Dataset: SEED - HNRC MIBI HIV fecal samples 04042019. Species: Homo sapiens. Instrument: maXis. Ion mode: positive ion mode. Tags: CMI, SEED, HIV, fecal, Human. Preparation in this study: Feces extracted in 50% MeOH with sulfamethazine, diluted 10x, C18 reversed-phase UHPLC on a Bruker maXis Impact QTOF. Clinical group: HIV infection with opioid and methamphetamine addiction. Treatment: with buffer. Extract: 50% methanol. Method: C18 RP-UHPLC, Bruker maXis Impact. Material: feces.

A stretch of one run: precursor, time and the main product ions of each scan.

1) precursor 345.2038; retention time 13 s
(80.9469 7)
(96.9217 10)
(148.9557 5)
(158.9630 6)
(164.9283 100)
(169.9421 5)
(170.9377 53)
(180.9032 80)
(186.9120 72)
(196.8774 7)
(204.9188 6)
(228.8970 5)
(244.8717 7)
(254.8989 5)
(272.8827 12)
(288.8595 37)
(296.9036 6)
(306.8722 9)

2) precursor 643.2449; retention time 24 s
(463.1787 5)
(643.2422 100)

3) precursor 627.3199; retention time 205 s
(120.0811 4)
(136.0756 6)
(228.1344 5)
(240.1388 6)
(331.9547 5)
(477.9915 4)
(542.0169 9)
(569.3093 6)
(624.0327 50)
(625.0349 8)
(627.3187 100)

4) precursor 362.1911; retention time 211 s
(89.0596 33)
(100.9895 3)
(120.0820 3)
(131.0709 3)
(133.0850 17)
(161.0639 3)
(177.1133 10)
(189.0410 4)
(207.0551 3)
(233.0695 7)
(277.0942 5)
(278.0937 4)
(337.6700 5)
(347.1689 3)
(359.6868 9)
(360.1898 6)
(362.1904 100)

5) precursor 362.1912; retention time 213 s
(89.0580 11)
(177.1106 17)
(233.0647 12)
(359.6846 19)
(362.1916 100)

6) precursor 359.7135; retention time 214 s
(218.0976 100)

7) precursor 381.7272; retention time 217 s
(89.0592 100)
(133.0845 73)
(161.0618 13)
(177.1113 40)
(189.0442 33)
(196.0851 16)
(205.0892 16)
(218.1010 33)
(233.0688 39)
(240.1114 11)
(262.1227 18)
(271.1301 10)
(277.0972 31)
(337.1755 14)
(359.1781 27)

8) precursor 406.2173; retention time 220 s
(89.0587 9)
(131.0677 1)
(133.0856 9)
(134.0906 1)
(144.0758 2)
(145.0166 1)
(177.1113 7)
(189.0423 1)
(199.0924 1)
(207.0543 1)
(233.0693 2)
(240.1150 1)
(375.2007 1)
(381.6937 1)
(403.2059 2)
(403.7089 4)
(404.2143 1)
(406.2163 100)

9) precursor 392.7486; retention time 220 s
(80.0535 7)
(89.0588 77)
(90.0621 15)
(102.0667 6)
(133.0856 100)
(135.0988 7)
(146.0948 6)
(177.1124 35)
(221.1370 11)
(243.1205 8)
(331.1782 6)

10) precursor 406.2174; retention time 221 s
(89.0580 13)
(133.0863 12)
(177.1127 3)
(218.0968 2)
(221.1369 4)
(233.0680 2)
(277.0970 2)
(303.1145 2)
(337.2053 2)
(403.2096 2)
(403.7105 5)
(404.2125 2)
(406.2172 100)

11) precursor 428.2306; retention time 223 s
(89.0593 9)
(133.0851 7)
(144.0760 2)
(166.0892 2)
(177.1112 5)
(189.0419 2)
(207.0549 1)
(221.1353 1)
(233.0702 1)
(240.1093 1)
(251.0810 1)
(277.0969 1)
(403.2071 1)
(403.7135 1)
(425.2228 5)
(425.7220 5)
(426.2242 1)
(428.2302 100)

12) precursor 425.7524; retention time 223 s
(89.0589 99)
(133.0856 100)
(134.0870 13)
(144.0772 29)
(145.0175 13)
(161.0650 17)
(174.0705 12)
(177.1117 81)
(188.1035 16)
(189.0431 11)
(196.0841 25)
(205.0908 11)
(218.1013 15)
(221.1388 24)
(233.0686 38)
(277.0943 26)
(321.1219 18)
(403.2094 36)

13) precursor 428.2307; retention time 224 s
(89.0594 10)
(120.0791 1)
(129.1013 1)
(133.0849 7)
(144.0773 3)
(166.0901 1)
(177.1131 6)
(189.0434 1)
(207.0519 1)
(218.0947 1)
(233.0707 2)
(251.0757 1)
(277.0941 2)
(403.7110 1)
(425.2200 4)
(425.7237 3)
(426.7266 1)
(428.2301 100)

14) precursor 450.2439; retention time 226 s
(89.0592 7)
(133.0852 7)
(134.0883 1)
(144.0764 2)
(166.0880 1)
(177.1119 4)
(218.0961 1)
(221.1385 1)
(233.0686 2)
(240.1163 1)
(375.1988 1)
(447.2334 6)
(447.7353 4)
(448.2397 1)
(450.2427 100)

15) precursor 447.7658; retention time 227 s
(89.0591 93)
(133.0857 100)
(134.0897 12)
(144.0773 32)
(145.0167 7)
(166.0900 22)
(177.1107 75)
(189.0437 13)
(218.0977 12)
(221.1383 19)
(233.0694 20)
(240.1135 10)
(262.1275 12)
(277.0969 23)
(287.1445 9)
(321.1214 7)
(425.2209 10)
(435.2162 9)

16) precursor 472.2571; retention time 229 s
(89.0594 5)
(133.0853 5)
(134.0885 1)
(144.0761 2)
(166.0907 1)
(177.1112 3)
(188.1035 1)
(189.0438 1)
(221.1356 1)
(277.0966 1)
(447.2350 1)
(469.2487 4)
(469.7505 3)
(470.2488 1)
(472.2562 100)

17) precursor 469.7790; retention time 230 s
(89.0593 49)
(102.0675 7)
(124.0786 8)
(131.0692 9)
(133.0854 100)
(134.0895 6)
(144.0761 21)
(166.0877 14)
(174.0739 6)
(177.1120 62)
(178.1163 6)
(196.0857 8)
(221.1383 20)
(233.0683 12)
(240.1104 8)
(277.0959 12)
(391.1869 6)
(447.2310 13)

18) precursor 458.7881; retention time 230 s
(73.0277 5)
(80.0537 8)
(87.0440 5)
(89.0589 85)
(90.0650 4)
(102.0671 21)
(117.0911 4)
(124.0809 7)
(131.0685 4)
(133.0854 100)
(144.0760 12)
(166.0909 7)
(177.1129 42)
(221.1392 8)
(349.1784 5)
(375.2035 4)
(393.2030 4)
(435.2187 6)

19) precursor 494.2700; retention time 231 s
(89.0595 3)
(90.0634 1)
(133.0857 3)
(144.0762 2)
(166.0894 1)
(177.1120 3)
(221.1377 1)
(491.2613 3)
(491.7631 2)
(492.2632 1)
(494.2698 100)

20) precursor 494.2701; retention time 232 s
(89.0597 5)
(133.0852 5)
(144.0762 2)
(166.0900 1)
(177.1120 3)
(178.1147 1)
(221.1367 1)
(469.2459 1)
(491.2619 3)
(491.7625 2)
(492.2607 1)
(494.2698 100)

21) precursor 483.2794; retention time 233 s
(80.0528 5)
(89.0593 58)
(90.0636 7)
(102.0654 9)
(124.0811 3)
(131.0706 6)
(133.0852 100)
(134.0865 5)
(144.0768 11)
(146.0934 7)
(166.0878 6)
(177.1126 38)
(178.1139 3)
(221.1378 9)
(331.1712 5)
(375.1989 6)
(435.2213 4)
(481.2661 4)

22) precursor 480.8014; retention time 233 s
(80.0545 5)
(86.0952 4)
(89.0592 71)
(102.0664 14)
(122.0651 4)
(124.0788 7)
(129.1023 4)
(131.0695 8)
(133.0860 100)
(134.0892 6)
(144.0754 10)
(166.0890 6)
(177.1120 42)
(221.1379 7)
(331.1713 4)
(419.2234 4)
(463.2486 6)
(479.2410 5)

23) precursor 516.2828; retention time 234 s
(89.0592 3)
(133.0853 4)
(144.0766 2)
(166.0894 1)
(177.1115 2)
(221.1377 1)
(513.2739 3)
(513.7743 2)
(514.2744 1)
(516.2826 100)

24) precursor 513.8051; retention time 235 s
(89.0592 67)
(90.0631 6)
(102.0667 6)
(124.0811 6)
(133.0853 100)
(134.0892 9)
(144.0766 36)
(166.0894 15)
(177.1108 63)
(178.1170 7)
(188.1036 8)
(221.1378 18)
(233.0701 5)
(262.1245 7)
(287.1472 6)
(375.1993 5)
(491.2573 5)
(507.2745 5)

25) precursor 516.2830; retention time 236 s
(89.0592 4)
(133.0856 4)
(134.0897 1)
(144.0765 2)
(166.0893 1)
(177.1123 2)
(221.1392 1)
(513.2756 2)
(513.7763 2)
(516.2828 100)

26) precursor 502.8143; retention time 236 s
(89.0592 86)
(102.0671 17)
(122.0623 8)
(124.0795 6)
(133.0855 100)
(144.0759 25)
(146.0927 9)
(155.0987 7)
(166.0897 7)
(177.1123 30)
(178.1114 6)
(221.1397 17)
(331.1704 6)
(375.1970 5)
(463.2501 5)

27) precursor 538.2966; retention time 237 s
(89.0594 3)
(133.0852 3)
(144.0765 2)
(166.0897 1)
(177.1121 2)
(188.1029 1)
(221.1381 1)
(535.2867 2)
(535.7874 1)
(536.2880 1)
(538.2961 100)

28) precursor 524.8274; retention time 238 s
(73.0248 6)
(87.0452 5)
(89.0591 79)
(102.0669 15)
(124.0787 7)
(131.0710 7)
(133.0852 100)
(134.0865 5)
(144.0769 24)
(155.0983 4)
(166.0901 14)
(177.1118 44)
(188.1017 5)
(199.0965 4)
(221.1386 10)
(265.1625 6)
(391.1926 4)
(435.2265 4)

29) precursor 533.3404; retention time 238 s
(89.0593 88)
(102.0672 6)
(124.0806 12)
(131.0699 5)
(133.0858 100)
(144.0755 41)
(155.0983 4)
(166.0918 21)
(175.0956 4)
(177.1114 44)
(188.1026 11)
(221.1385 10)
(262.1261 5)
(265.1650 4)
(277.1071 3)
(309.1910 4)
(331.1741 5)
(375.1976 7)

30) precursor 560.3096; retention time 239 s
(89.0596 2)
(133.0852 4)
(144.0768 3)
(166.0894 2)
(177.1116 2)
(221.1377 1)
(557.2988 2)
(557.8005 1)
(558.2988 1)
(560.3090 100)

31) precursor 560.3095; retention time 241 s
(89.0592 3)
(133.0855 3)
(144.0770 2)
(166.0892 1)
(177.1115 4)
(221.1393 1)
(557.3044 2)
(557.8023 1)
(558.2997 1)
(560.3095 100)

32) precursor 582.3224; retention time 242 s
(89.0594 3)
(133.0854 3)
(144.0761 2)
(166.0889 1)
(177.1111 3)
(188.1028 1)
(221.1390 1)
(579.3154 2)
(579.8167 1)
(580.3101 1)
(582.3224 100)

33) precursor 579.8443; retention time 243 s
(89.0589 53)
(122.0637 5)
(133.0853 100)
(144.0766 33)
(155.0983 6)
(166.0896 30)
(177.1122 52)
(178.1184 5)
(188.1001 13)
(210.1157 4)
(221.1387 16)
(232.1276 4)
(243.1205 4)
(265.1604 5)
(481.2549 5)
(523.2745 4)
(551.3076 4)
(569.3063 4)

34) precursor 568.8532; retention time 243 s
(73.0273 3)
(89.0592 64)
(102.0678 10)
(124.0799 9)
(133.0856 100)
(134.0880 9)
(135.0970 4)
(144.0762 32)
(155.0978 6)
(166.0906 13)
(177.1119 48)
(178.1176 9)
(188.1029 5)
(210.1123 5)
(221.1374 11)
(309.1912 4)
(375.1999 4)
(567.2947 6)

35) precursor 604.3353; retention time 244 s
(89.0595 3)
(133.0854 5)
(144.0761 2)
(166.0902 2)
(177.1122 3)
(188.1028 1)
(221.1379 1)
(601.3248 2)
(601.8293 2)
(604.3352 100)

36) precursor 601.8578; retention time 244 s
(89.0593 57)
(122.0632 6)
(124.0796 7)
(131.0684 7)
(133.0856 100)
(134.0878 9)
(144.0763 68)
(166.0906 40)
(175.0969 5)
(177.1129 50)
(188.1021 16)
(199.0944 7)
(210.1158 7)
(221.1381 21)
(232.1274 7)
(265.1621 6)
(393.2130 6)
(507.2780 6)

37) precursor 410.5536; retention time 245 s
(89.0577 31)
(133.0860 30)
(138.0297 34)
(145.0179 28)
(177.1095 57)
(189.0409 42)
(196.0844 42)
(218.0951 46)
(233.0674 100)
(251.0782 40)
(262.1274 34)
(277.0952 93)
(359.1938 26)
(408.8907 57)

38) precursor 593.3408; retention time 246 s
(89.0595 7)
(133.0850 8)
(144.0764 4)
(177.1111 5)
(343.1653 47)
(344.1725 100)
(345.1773 35)
(346.1799 4)
(468.2484 17)
(469.2559 21)
(470.2640 35)
(471.2654 8)
(593.3323 39)

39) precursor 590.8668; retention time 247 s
(166.0853 4)
(343.1656 13)
(344.1728 26)
(345.1803 59)
(346.1848 5)
(468.2486 4)
(469.2561 5)
(470.2647 100)
(471.2680 10)

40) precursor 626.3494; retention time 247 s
(89.0598 4)
(133.0861 6)
(144.0764 2)
(166.0908 2)
(177.1129 6)
(221.1382 2)
(344.1710 2)
(468.2478 3)
(476.9991 1)
(541.0062 3)
(542.0116 1)
(593.3322 4)
(594.3417 2)
(623.0315 28)
(623.3434 1)
(623.8433 2)
(624.0357 10)
(626.3482 100)

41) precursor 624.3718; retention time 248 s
(477.9890 4)
(540.0068 11)
(558.0164 3)
(622.0287 100)

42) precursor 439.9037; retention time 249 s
(89.0581 14)
(133.0854 30)
(177.1148 12)
(189.0406 11)
(207.0539 11)
(233.0711 21)
(251.0807 8)
(277.0940 13)
(437.2362 10)
(437.8990 37)
(438.2347 39)
(439.9034 100)

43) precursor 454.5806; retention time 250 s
(89.0598 50)
(133.0857 44)
(144.0755 38)
(166.0898 31)
(177.1120 67)
(188.1032 17)
(233.0701 21)
(251.0817 27)
(321.1198 31)
(331.1709 15)
(452.9084 100)

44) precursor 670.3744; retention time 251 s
(89.0598 4)
(122.0648 1)
(133.0853 4)
(144.0766 5)
(166.0901 5)
(177.1096 3)
(178.1168 1)
(188.1008 2)
(210.1158 2)
(221.1375 2)
(623.0345 1)
(639.3580 1)
(667.3668 2)
(667.8616 1)
(668.3704 1)
(670.3750 100)

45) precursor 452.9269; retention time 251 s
(89.0585 68)
(133.0862 98)
(144.0765 74)
(152.0612 34)
(177.1111 100)
(188.1077 40)
(233.0730 37)
(277.0931 29)
(284.1369 34)

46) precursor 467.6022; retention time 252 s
(89.0591 41)
(131.0590 34)
(133.0854 100)
(144.0762 75)
(177.1114 68)
(188.1031 24)
(233.0700 46)
(284.1345 26)

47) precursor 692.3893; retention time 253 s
(86.0935 3)
(89.0603 2)
(120.0817 2)
(129.0994 2)
(133.0871 9)
(144.0762 4)
(166.0858 1)
(177.1130 6)
(185.0945 2)
(188.1013 2)
(689.3772 5)
(690.3698 2)
(692.3875 100)

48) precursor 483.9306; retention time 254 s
(89.0591 38)
(110.0742 8)
(133.0855 28)
(144.0755 21)
(166.0928 9)
(177.1091 9)
(189.0447 7)
(339.2230 8)
(481.2669 8)
(481.9237 30)
(482.2600 19)
(483.9286 100)

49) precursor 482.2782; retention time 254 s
(129.0992 43)
(133.0852 100)
(144.0762 72)
(166.0883 78)
(177.1119 78)
(194.9324 42)
(331.1716 60)

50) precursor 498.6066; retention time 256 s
(133.0855 21)
(137.0617 10)
(177.1104 17)
(233.0697 12)
(496.6012 33)
(496.9349 26)
(498.6041 100)

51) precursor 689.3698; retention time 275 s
(120.0796 1)
(689.3712 100)

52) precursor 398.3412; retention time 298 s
(397.3304 5)
(398.3419 100)

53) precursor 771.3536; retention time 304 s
(771.3576 100)

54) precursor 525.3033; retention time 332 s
(110.0719 4)
(525.3013 100)

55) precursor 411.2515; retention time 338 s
(119.0842 5)
(411.2490 100)

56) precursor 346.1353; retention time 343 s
(136.9209 100)
(138.9193 8)
(154.9313 31)
(172.9426 17)
(192.8802 3)
(225.1489 5)
(272.8350 3)
(305.1113 10)
(323.1184 6)

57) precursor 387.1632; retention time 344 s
(136.9213 100)
(138.9180 5)
(154.9318 34)
(172.9425 10)
(192.8786 6)
(272.8314 4)
(305.1070 24)
(323.1199 21)
(325.2522 3)
(341.1323 10)

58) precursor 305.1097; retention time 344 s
(136.9211 100)
(138.9173 4)
(154.9320 54)
(156.9288 4)
(172.9445 16)
(190.9507 5)
(223.1382 4)
(261.1685 5)

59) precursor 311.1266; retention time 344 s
(140.9132 11)
(142.9388 100)
(144.9332 7)
(311.1245 31)

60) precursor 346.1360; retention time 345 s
(136.9208 100)
(138.9190 5)
(154.9318 35)
(172.9429 9)
(225.1519 5)
(305.1103 11)
(323.1204 4)
(341.1292 4)
